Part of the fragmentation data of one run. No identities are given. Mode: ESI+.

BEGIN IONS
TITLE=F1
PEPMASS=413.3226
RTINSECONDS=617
146.068 91
150.968 78
162.008 68
172.057 68
184.034 89
197.023 66
206.206 66
221.070 93
254.108 70
283.267 78
335.192 74
349.172 69
353.202 68
366.398 88
368.262 68
371.159 134
371.201 78
372.194 173
372.797 68
375.237 68
396.418 80
413.324 999
END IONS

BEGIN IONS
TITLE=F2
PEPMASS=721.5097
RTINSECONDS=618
155.984 60
170.940 75
189.017 71
255.207 61
301.145 290
302.143 74
313.934 65
318.245 88
319.241 64
332.206 66
338.218 66
352.166 64
366.189 62
403.171 65
427.251 487
428.269 103
464.886 68
481.952 68
509.277 97
564.103 64
660.899 64
721.503 999
END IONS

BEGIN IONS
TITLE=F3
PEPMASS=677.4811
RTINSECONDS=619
164.003 47
174.018 41
179.083 46
184.073 442
185.072 52
227.801 44
233.025 44
265.205 45
284.141 41
298.073 45
304.920 41
347.889 69
370.884 47
386.458 41
391.801 42
394.277 49
459.157 49
495.730 45
509.867 43
574.498 46
589.547 50
677.478 999
END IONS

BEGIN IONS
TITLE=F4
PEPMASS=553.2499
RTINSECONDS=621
147.110 60
157.085 64
163.144 70
167.005 75
185.042 68
192.068 69
229.149 70
236.959 64
243.928 75
245.070 105
249.044 72
270.272 85
320.026 67
339.230 72
347.170 64
351.844 69
414.006 62
420.198 84
432.139 72
551.345 78
551.408 78
553.248 999
END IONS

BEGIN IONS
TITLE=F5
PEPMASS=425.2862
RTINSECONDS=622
149.023 84
150.028 79
153.145 70
155.015 74
159.009 87
167.101 296
184.008 97
185.124 131
189.019 211
190.013 88
197.059 65
219.025 84
219.216 67
245.030 69
301.138 468
301.166 115
315.118 406
333.161 84
334.188 74
361.202 70
365.166 69
425.290 999
END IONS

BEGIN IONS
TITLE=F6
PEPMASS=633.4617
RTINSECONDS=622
164.040 40
165.089 31
184.073 79
218.047 32
219.202 30
253.259 37
305.302 39
332.116 34
335.180 35
337.215 48
343.986 33
353.268 41
355.287 39
366.042 39
383.318 30
447.280 48
458.331 32
483.237 38
495.438 48
501.861 32
503.431 32
633.454 999
END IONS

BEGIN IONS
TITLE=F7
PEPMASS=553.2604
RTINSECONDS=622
149.089 57
157.035 56
158.095 58
165.017 85
174.959 68
191.872 66
210.079 56
227.027 56
248.253 66
259.810 68
270.277 126
273.769 73
285.969 64
286.055 76
308.804 57
322.056 62
385.092 66
419.178 79
551.343 100
551.374 117
551.632 90
553.258 999
END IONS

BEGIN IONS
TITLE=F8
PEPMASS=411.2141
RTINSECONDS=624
155.996 581
158.032 288
169.029 365
171.040 389
172.063 293
174.003 341
223.826 317
238.067 451
255.065 288
269.091 351
272.950 312
282.145 351
283.094 355
294.126 279
335.165 389
337.185 999
351.190 336
353.226 365
355.187 596
369.214 298
371.161 495
372.205 283
END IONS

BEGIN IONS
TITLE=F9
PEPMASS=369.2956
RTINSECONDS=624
151.009 12
185.028 12
190.936 13
210.849 14
219.879 15
251.065 13
259.074 20
283.267 11
284.148 13
299.858 12
308.246 13
310.735 11
324.323 51
335.178 15
337.721 13
341.227 16
349.380 13
354.193 14
354.243 14
355.193 14
358.029 12
369.298 999
END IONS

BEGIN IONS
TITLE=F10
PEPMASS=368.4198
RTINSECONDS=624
149.031 14
151.980 13
160.973 16
184.209 21
185.061 14
196.865 13
207.856 17
222.170 21
233.050 21
263.108 18
270.253 15
272.934 17
281.036 15
287.936 18
296.322 14
305.217 24
324.325 56
325.361 13
352.218 16
366.211 17
366.397 15
368.421 999
END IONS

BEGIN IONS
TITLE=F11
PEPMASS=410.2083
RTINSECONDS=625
149.027 428
151.043 297
157.010 327
159.984 309
165.139 303
170.924 274
182.912 285
190.013 303
215.002 280
238.063 321
253.073 291
274.068 315
280.949 321
283.094 458
288.979 387
293.205 339
311.125 404
312.763 321
335.185 999
337.175 714
340.197 309
348.178 291
END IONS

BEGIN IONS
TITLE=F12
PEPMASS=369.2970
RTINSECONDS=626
146.986 186
152.065 186
155.150 206
158.003 196
168.028 186
190.003 181
193.956 186
197.135 264
201.868 250
230.160 250
231.057 225
243.793 181
268.832 235
279.008 255
299.797 196
299.992 201
324.329 842
324.390 284
325.326 411
325.350 367
352.205 191
369.301 999
END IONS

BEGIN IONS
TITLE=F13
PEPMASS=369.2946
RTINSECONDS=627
149.135 107
166.011 83
171.012 120
172.015 115
183.014 107
190.903 96
194.980 131
201.089 113
206.986 105
210.994 85
213.845 83
226.021 87
229.977 96
253.085 100
276.116 102
320.287 105
323.941 107
324.335 592
325.326 126
326.322 87
341.161 122
369.298 999
END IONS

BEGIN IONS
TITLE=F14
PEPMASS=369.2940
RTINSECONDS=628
172.985 59
175.150 75
180.865 64
182.961 55
191.000 82
199.096 55
208.160 85
219.060 76
220.888 85
238.211 64
241.829 59
255.896 85
258.059 61
262.087 61
277.886 56
278.891 81
283.318 93
286.798 56
324.331 187
325.367 149
349.945 79
369.299 999
END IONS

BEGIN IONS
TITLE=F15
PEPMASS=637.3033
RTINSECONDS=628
147.121 66
169.087 75
239.045 153
240.051 92
307.748 64
337.022 215
337.060 123
341.290 63
355.058 67
369.102 62
393.084 404
393.126 106
394.099 123
469.113 140
525.191 321
526.180 138
527.174 107
581.244 999
582.247 351
582.298 97
583.231 63
635.451 65
END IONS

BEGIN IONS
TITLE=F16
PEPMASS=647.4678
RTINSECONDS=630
222.123 62
225.788 71
242.953 56
243.116 55
250.897 86
251.937 56
252.095 56
266.073 70
287.170 64
352.260 75
360.016 61
382.216 61
386.754 56
406.746 61
427.254 59
440.760 56
447.912 60
450.807 58
466.229 61
519.126 64
645.450 56
647.472 999
END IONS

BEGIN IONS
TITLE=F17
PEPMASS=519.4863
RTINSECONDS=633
147.986 96
178.047 143
189.081 103
191.004 79
204.143 96
225.181 90
233.993 86
262.863 96
282.849 79
297.068 77
335.179 96
338.012 81
345.001 105
347.082 88
380.348 222
395.332 79
446.398 809
447.416 193
448.450 107
513.949 124
517.370 999
519.490 851
END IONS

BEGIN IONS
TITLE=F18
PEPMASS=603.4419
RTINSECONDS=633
149.959 36
175.065 37
177.121 52
209.906 41
246.184 36
269.816 36
273.075 39
325.220 40
329.742 41
340.794 36
352.941 37
365.251 43
423.058 50
437.282 37
447.335 35
463.353 36
475.146 38
487.050 47
489.035 44
520.382 61
567.861 35
603.444 999
END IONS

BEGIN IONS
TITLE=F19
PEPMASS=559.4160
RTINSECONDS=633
149.033 108
155.002 69
159.072 62
189.035 74
198.015 77
239.940 60
247.239 79
257.802 70
261.223 67
263.237 72
282.275 226
318.246 86
319.099 83
333.224 83
335.168 73
351.239 70
354.748 72
379.956 70
458.742 62
503.056 64
557.537 87
559.416 999
END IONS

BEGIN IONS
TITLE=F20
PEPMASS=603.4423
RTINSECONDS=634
148.001 35
158.020 41
166.075 36
203.012 47
214.132 39
230.028 35
241.081 50
252.061 39
262.966 44
279.156 44
320.251 65
326.198 35
326.303 55
351.937 40
382.815 42
383.673 39
427.287 39
428.453 38
437.154 50
437.267 36
460.061 46
603.447 999
END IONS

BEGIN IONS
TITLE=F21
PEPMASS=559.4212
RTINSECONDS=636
156.076 17
181.011 27
189.003 18
202.949 20
205.080 17
205.191 17
266.266 18
269.806 17
275.078 17
282.273 48
290.207 17
330.208 20
388.030 20
397.050 24
416.886 18
559.416 999
END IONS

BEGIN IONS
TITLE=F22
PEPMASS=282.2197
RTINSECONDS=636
149.136 291
150.024 105
156.141 122
156.173 90
163.147 193
169.090 124
181.161 96
182.102 79
184.199 126
189.878 79
190.870 84
192.875 111
200.867 115
210.127 490
210.884 121
211.133 309
217.871 93
222.900 83
240.269 194
241.268 99
251.918 80
282.219 999
END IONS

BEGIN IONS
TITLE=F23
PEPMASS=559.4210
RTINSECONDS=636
148.960 27
176.074 39
217.165 31
226.207 29
236.031 27
239.892 33
259.908 30
260.093 28
272.067 33
282.280 30
288.798 27
295.244 32
297.826 28
304.279 41
338.204 33
346.943 41
380.294 38
407.317 28
499.388 31
517.962 30
557.534 33
559.415 999
END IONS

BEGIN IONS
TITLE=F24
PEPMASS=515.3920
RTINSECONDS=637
151.004 30
167.021 32
168.059 32
196.923 37
200.885 30
208.027 31
233.181 60
245.796 28
256.266 38
257.793 33
285.284 30
289.131 30
299.094 34
306.171 29
357.811 31
381.812 29
408.790 31
507.845 34
513.392 34
513.432 46
513.559 39
515.394 999
END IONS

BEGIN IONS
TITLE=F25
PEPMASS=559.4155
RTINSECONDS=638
149.137 45
152.984 52
160.006 44
161.132 40
176.896 40
179.073 44
211.007 50
216.980 53
243.902 40
268.822 53
273.193 94
273.961 66
281.195 49
294.830 42
297.161 55
315.908 48
336.924 41
398.757 42
446.982 56
466.961 43
514.823 60
559.422 999
END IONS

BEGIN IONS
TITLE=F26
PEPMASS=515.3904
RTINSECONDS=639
165.094 17
171.108 18
174.940 15
199.034 33
233.199 18
238.809 15
256.270 38
257.280 21
283.261 50
283.295 16
286.104 17
318.802 29
326.171 16
347.102 16
367.814 18
375.753 19
406.009 16
443.253 17
513.313 17
513.417 17
513.520 19
515.389 999
END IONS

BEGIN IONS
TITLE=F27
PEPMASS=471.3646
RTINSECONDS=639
164.005 54
167.138 60
172.019 54
172.116 599
172.985 61
188.059 71
192.990 50
204.009 68
213.250 57
230.116 55
244.865 60
245.066 60
249.170 68
274.133 58
293.359 50
302.144 53
335.903 61
336.941 75
339.872 51
397.258 88
411.321 56
471.370 999
END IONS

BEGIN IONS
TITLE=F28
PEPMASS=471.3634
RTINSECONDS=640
150.105 26
155.012 34
172.116 414
173.015 31
173.119 41
173.141 31
176.017 29
176.984 26
187.033 39
188.006 33
191.117 27
191.977 60
198.032 30
249.941 28
267.058 29
284.262 28
288.043 30
306.088 27
330.694 26
384.992 26
469.292 32
471.362 999
END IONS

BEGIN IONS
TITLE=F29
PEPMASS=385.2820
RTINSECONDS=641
145.987 500
151.981 451
159.986 564
161.062 459
170.013 459
172.110 999
174.827 451
193.058 475
198.991 395
203.092 395
212.042 395
215.857 427
221.908 411
235.837 508
265.892 451
286.727 403
294.304 411
304.795 459
319.222 443
325.338 629
350.210 467
383.444 516
END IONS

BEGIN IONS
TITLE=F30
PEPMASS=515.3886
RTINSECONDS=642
145.089 586
145.985 586
181.954 575
185.007 543
198.021 467
215.068 793
239.076 467
241.068 630
256.255 847
256.301 565
257.266 999
258.047 478
258.270 489
274.058 532
283.272 554
283.985 814
347.167 510
367.794 575
379.782 467
475.362 521
512.493 478
513.506 934
END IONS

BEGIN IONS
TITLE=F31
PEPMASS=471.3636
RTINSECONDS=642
145.980 20
150.966 12
158.000 13
170.003 15
172.115 180
173.127 19
173.974 12
188.022 21
191.975 42
209.980 12
212.051 24
216.081 12
232.032 13
245.897 12
250.053 12
255.099 15
290.043 13
302.176 13
346.145 12
375.766 18
469.304 22
471.364 999
END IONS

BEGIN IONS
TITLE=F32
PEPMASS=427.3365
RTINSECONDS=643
147.004 112
151.034 95
167.106 139
167.130 82
171.010 80
172.015 100
175.843 80
189.014 254
207.076 79
251.957 80
254.140 90
264.082 109
281.151 145
301.139 210
311.296 220
315.115 266
315.172 130
334.832 84
346.161 92
364.412 95
425.274 140
427.333 999
END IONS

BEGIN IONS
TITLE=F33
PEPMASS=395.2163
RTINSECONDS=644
156.992 172
157.014 212
158.993 232
173.006 140
174.994 261
184.985 148
189.004 191
191.006 191
202.021 139
203.027 172
313.166 849
315.165 306
331.176 999
333.173 254
345.198 193
349.186 233
351.179 159
363.209 179
367.202 298
369.187 136
381.208 183
393.223 144
END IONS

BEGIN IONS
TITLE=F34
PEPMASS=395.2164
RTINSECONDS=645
145.018 381
153.002 228
153.021 270
157.019 256
158.998 346
170.999 649
173.013 724
174.991 999
176.983 226
177.005 329
181.057 334
183.017 210
184.986 566
185.012 574
189.007 799
191.007 230
191.041 258
199.001 564
199.026 242
203.020 320
205.019 228
329.198 246
END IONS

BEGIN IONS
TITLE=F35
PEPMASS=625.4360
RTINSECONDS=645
156.901 114
157.909 118
158.986 102
169.978 102
170.008 127
184.020 187
184.072 999
185.081 294
202.980 166
225.032 112
226.908 121
250.148 116
283.154 123
305.067 105
306.139 132
334.243 118
337.195 130
360.294 168
372.182 118
409.326 114
439.735 118
468.199 116
END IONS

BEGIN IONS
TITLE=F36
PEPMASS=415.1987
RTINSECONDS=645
177.090 99
183.052 102
184.021 165
184.085 119
185.998 116
199.029 129
201.116 109
202.035 238
204.038 192
224.979 114
225.069 99
226.939 112
232.042 99
246.847 107
256.057 109
281.057 99
283.282 138
309.031 104
335.209 155
372.174 143
413.325 999
413.365 279
END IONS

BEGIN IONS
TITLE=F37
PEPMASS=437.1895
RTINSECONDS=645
145.019 145
158.974 150
159.970 175
159.990 233
162.988 177
170.000 211
171.000 291
173.010 223
173.992 203
174.993 235
184.983 239
187.026 144
188.018 343
189.010 144
199.000 347
199.027 245
201.045 153
202.025 282
203.019 177
313.155 203
331.171 242
437.195 999
END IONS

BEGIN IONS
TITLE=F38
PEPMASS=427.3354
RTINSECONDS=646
148.942 25
149.967 26
157.118 26
167.111 56
170.010 69
172.010 30
184.934 27
185.055 26
189.016 63
190.019 39
204.132 24
207.208 23
234.033 24
235.137 31
299.856 27
301.142 55
302.146 26
311.300 89
315.114 135
381.286 24
401.197 24
427.339 999
END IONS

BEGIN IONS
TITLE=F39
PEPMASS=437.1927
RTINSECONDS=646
145.016 580
153.001 410
155.009 423
157.973 458
159.969 702
167.036 571
170.004 641
170.992 519
172.990 401
173.011 999
173.988 497
174.042 384
174.995 554
182.081 388
184.023 423
184.991 423
188.010 694
189.002 689
191.007 467
193.014 428
198.042 397
304.241 380
END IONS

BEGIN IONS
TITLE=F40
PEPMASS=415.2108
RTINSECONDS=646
145.977 99
154.962 102
158.119 151
163.023 123
163.978 123
165.985 180
181.019 104
184.029 151
189.126 102
195.072 133
198.039 111
204.036 133
221.151 130
229.909 137
254.055 114
261.036 151
289.217 114
303.121 109
323.812 116
331.262 118
354.287 104
413.323 999
END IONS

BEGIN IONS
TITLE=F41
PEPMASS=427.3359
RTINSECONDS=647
155.064 36
167.101 69
168.107 49
171.039 32
176.975 30
188.028 31
189.018 66
197.004 35
221.058 30
226.075 33
228.103 36
236.979 30
237.092 35
301.154 47
301.178 49
311.304 55
315.142 41
316.145 43
325.239 38
346.179 34
425.293 56
427.337 999
END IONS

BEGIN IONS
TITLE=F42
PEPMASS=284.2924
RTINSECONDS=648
149.135 105
154.138 31
156.171 34
172.169 64
181.162 40
184.207 46
186.186 35
190.873 29
192.868 30
194.878 42
200.198 54
200.872 74
203.900 28
206.899 28
207.044 27
210.885 30
220.869 28
228.894 27
240.267 40
242.250 72
282.275 54
284.294 999
END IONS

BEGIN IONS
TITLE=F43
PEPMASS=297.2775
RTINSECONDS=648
149.101 113
149.135 136
152.987 183
154.974 122
160.997 105
165.004 122
189.059 152
193.036 119
195.886 122
201.888 133
202.882 105
204.909 111
205.018 169
205.886 133
215.971 113
228.880 116
243.905 116
256.269 999
257.263 108
269.043 138
283.045 174
291.932 122
END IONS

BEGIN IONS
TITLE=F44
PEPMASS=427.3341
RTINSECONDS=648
149.045 42
158.010 43
170.015 57
171.013 35
185.117 41
186.013 39
187.158 41
189.013 49
191.010 35
196.021 43
208.078 47
215.091 37
217.045 45
228.084 29
237.093 31
239.059 32
301.152 44
309.281 39
310.169 29
311.289 148
315.129 99
427.335 999
END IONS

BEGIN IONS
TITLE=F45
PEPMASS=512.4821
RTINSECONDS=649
228.230 169
229.240 48
256.263 999
257.264 206
274.277 72
283.263 724
284.268 180
311.295 105
312.297 45
END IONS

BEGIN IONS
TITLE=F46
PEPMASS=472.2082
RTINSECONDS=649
145.970 679
159.987 389
160.950 632
170.007 427
172.117 999
173.115 692
187.982 367
191.970 636
191.993 465
202.041 286
204.012 854
216.014 354
220.015 303
222.009 384
223.996 295
240.075 312
262.008 525
262.029 543
282.130 414
282.155 496
286.171 303
366.241 350
END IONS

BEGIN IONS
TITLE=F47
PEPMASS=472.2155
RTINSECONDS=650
150.936 196
152.014 181
159.981 261
172.120 927
173.010 205
173.111 221
173.994 330
184.003 233
187.977 224
189.975 237
191.971 999
199.036 181
204.010 398
205.990 352
216.002 280
234.028 215
240.083 321
262.015 215
274.842 190
282.127 579
282.158 215
470.353 202
END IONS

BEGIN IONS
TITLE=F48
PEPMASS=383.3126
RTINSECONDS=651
160.000 270
169.021 435
178.939 527
180.017 251
181.003 245
181.055 325
185.050 264
185.999 331
189.005 276
189.093 306
198.008 300
232.958 355
236.995 294
259.091 447
297.173 264
306.167 276
307.152 264
327.080 331
342.296 257
353.188 331
369.264 288
383.314 999
END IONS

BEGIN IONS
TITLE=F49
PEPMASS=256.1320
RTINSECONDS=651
145.977 358
146.974 999
148.059 321
154.990 373
159.994 820
160.988 699
162.986 463
163.006 557
174.990 400
177.004 521
187.006 521
189.002 347
198.196 410
203.886 521
204.013 400
205.018 442
206.027 526
207.015 552
214.007 326
219.020 542
237.033 421
239.048 347
END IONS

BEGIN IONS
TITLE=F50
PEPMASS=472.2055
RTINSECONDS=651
145.968 83
152.037 70
160.991 118
170.007 69
172.116 999
173.118 114
173.999 86
177.987 82
186.007 71
187.979 95
188.043 66
191.972 285
204.010 126
204.034 96
222.021 111
223.990 74
226.061 106
234.039 69
276.038 69
282.126 94
282.147 111
283.128 120
END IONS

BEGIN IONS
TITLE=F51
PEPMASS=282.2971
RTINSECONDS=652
148.148 214
149.133 696
154.162 218
156.144 253
158.176 207
159.200 203
163.149 482
165.165 228
170.186 303
170.211 446
172.175 257
184.216 314
186.182 321
190.872 285
191.036 228
192.878 207
198.219 368
200.203 246
214.212 396
235.885 207
240.268 999
240.303 314
END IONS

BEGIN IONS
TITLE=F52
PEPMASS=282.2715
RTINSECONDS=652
147.113 218
149.134 999
153.150 218
156.138 375
156.170 218
158.157 397
163.146 458
170.197 484
172.172 310
189.878 497
192.867 336
199.217 349
201.882 249
202.870 362
205.231 244
206.894 428
208.877 236
226.890 222
228.882 358
240.269 995
245.225 222
265.247 227
END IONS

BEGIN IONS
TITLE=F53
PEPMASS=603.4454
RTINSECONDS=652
147.082 70
147.109 67
185.008 62
201.169 61
210.036 62
213.118 63
214.100 61
227.897 74
239.233 57
260.823 62
271.873 67
277.216 71
296.286 85
320.256 70
334.241 76
360.184 60
363.187 63
442.177 57
446.293 86
451.254 64
601.459 68
603.441 999
END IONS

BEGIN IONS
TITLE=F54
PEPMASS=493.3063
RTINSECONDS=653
155.142 71
162.872 56
172.868 83
188.968 44
195.106 54
212.907 39
217.803 54
299.196 54
300.227 56
316.797 48
318.795 65
319.797 79
319.834 42
320.256 45
336.800 50
348.836 40
363.788 49
405.272 45
408.788 39
408.815 58
491.271 45
493.310 999
END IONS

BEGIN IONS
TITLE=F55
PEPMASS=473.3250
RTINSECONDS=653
145.964 65
160.985 60
172.117 999
173.120 119
173.983 67
174.014 60
174.113 68
187.983 71
191.971 100
197.996 68
198.053 61
204.006 210
216.009 60
216.030 102
222.022 105
224.060 60
226.068 89
234.018 74
236.049 60
286.030 93
288.030 70
471.373 416
END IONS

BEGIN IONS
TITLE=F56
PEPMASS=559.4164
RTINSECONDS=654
147.107 47
169.988 50
170.118 70
194.121 63
200.150 59
203.875 55
239.124 54
244.870 49
247.047 50
257.187 48
277.866 51
282.286 65
304.257 57
318.232 87
369.078 56
421.272 56
425.363 63
439.180 55
441.139 56
486.436 55
512.351 48
559.422 999
END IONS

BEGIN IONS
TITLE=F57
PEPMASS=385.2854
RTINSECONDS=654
144.996 71
149.015 76
156.987 134
157.013 72
157.108 116
160.004 70
172.113 70
176.983 167
187.010 179
187.077 80
188.987 169
192.996 125
201.019 80
201.943 95
205.031 196
211.936 71
216.133 146
247.138 86
310.309 100
319.812 83
383.314 411
385.287 999
END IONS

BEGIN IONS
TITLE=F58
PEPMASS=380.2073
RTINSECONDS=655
145.015 430
150.985 274
152.995 374
153.020 289
155.012 271
157.018 560
167.036 477
170.997 729
172.990 302
174.989 798
176.991 275
181.028 254
181.052 377
184.987 468
185.011 999
187.002 568
189.005 868
191.007 282
199.001 599
199.028 556
203.021 519
209.080 261
END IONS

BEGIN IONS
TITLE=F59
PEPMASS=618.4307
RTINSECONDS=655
151.991 208
156.993 251
170.009 201
182.000 156
184.023 156
188.049 164
224.052 199
237.061 188
238.065 999
252.074 545
253.084 171
255.068 238
269.082 400
277.214 277
283.097 177
307.136 166
318.238 340
319.240 192
320.252 530
334.154 175
336.176 700
426.275 160
END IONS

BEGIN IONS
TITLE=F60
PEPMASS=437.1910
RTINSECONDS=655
149.023 626
150.993 516
156.076 483
157.096 439
169.045 999
172.112 494
178.998 538
180.078 483
181.018 659
198.077 538
202.019 516
235.839 758
250.089 516
268.971 560
276.100 571
276.915 560
281.910 450
284.117 582
299.042 505
345.179 516
419.248 450
435.216 659
END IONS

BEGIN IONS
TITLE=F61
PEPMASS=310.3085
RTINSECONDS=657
147.121 96
148.015 96
149.092 108
150.064 104
154.016 104
155.155 142
156.138 94
161.099 999
162.103 155
168.008 106
169.866 102
171.164 116
184.023 114
193.037 128
194.089 142
195.912 114
202.004 96
204.098 130
216.877 114
226.243 108
239.182 98
270.281 241
END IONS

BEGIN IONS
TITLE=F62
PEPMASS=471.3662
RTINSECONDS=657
156.999 29
163.083 30
172.114 293
173.121 53
174.107 40
184.048 30
188.038 54
233.180 44
251.201 46
260.836 32
269.101 29
271.024 32
285.233 28
286.030 56
301.938 30
321.047 29
347.107 31
354.878 34
448.044 34
457.726 30
469.363 34
471.366 999
END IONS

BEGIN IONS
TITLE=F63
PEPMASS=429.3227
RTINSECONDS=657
153.032 29
157.022 32
167.106 35
169.007 26
170.997 26
189.013 51
203.128 37
206.051 45
209.077 34
254.077 24
301.133 62
302.146 28
309.285 37
311.294 216
312.296 32
315.127 123
351.196 39
358.102 24
373.053 32
427.246 48
427.336 735
429.317 999
END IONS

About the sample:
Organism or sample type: Pseudomonas psychrophila
Preparation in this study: Culture on 10% cheese curd agar 3 days, acetonitrile extraction with sonication 1 h, dried, redissolved in methanol; UPLC C18, water/ACN 0.1% formic acid gradient 10-100% B; Bruker compact or Impact II qTOF.
Study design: Pseudomonas psychrophila JB418 was grown on 10% cheese curd agar and extracted with acetonitrile for LC-MS/MS. Individual biological replicates, a pooled replicate, medium controls and solvent blanks were analysed.
Extract: acetonitrile
Medium: 10% cheese curd agar
Strain: JB418
Method: Bruker compact qTOF, 90% methanol
Data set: 20200311 Pseudomonas psychrophila sp JB418 MS2
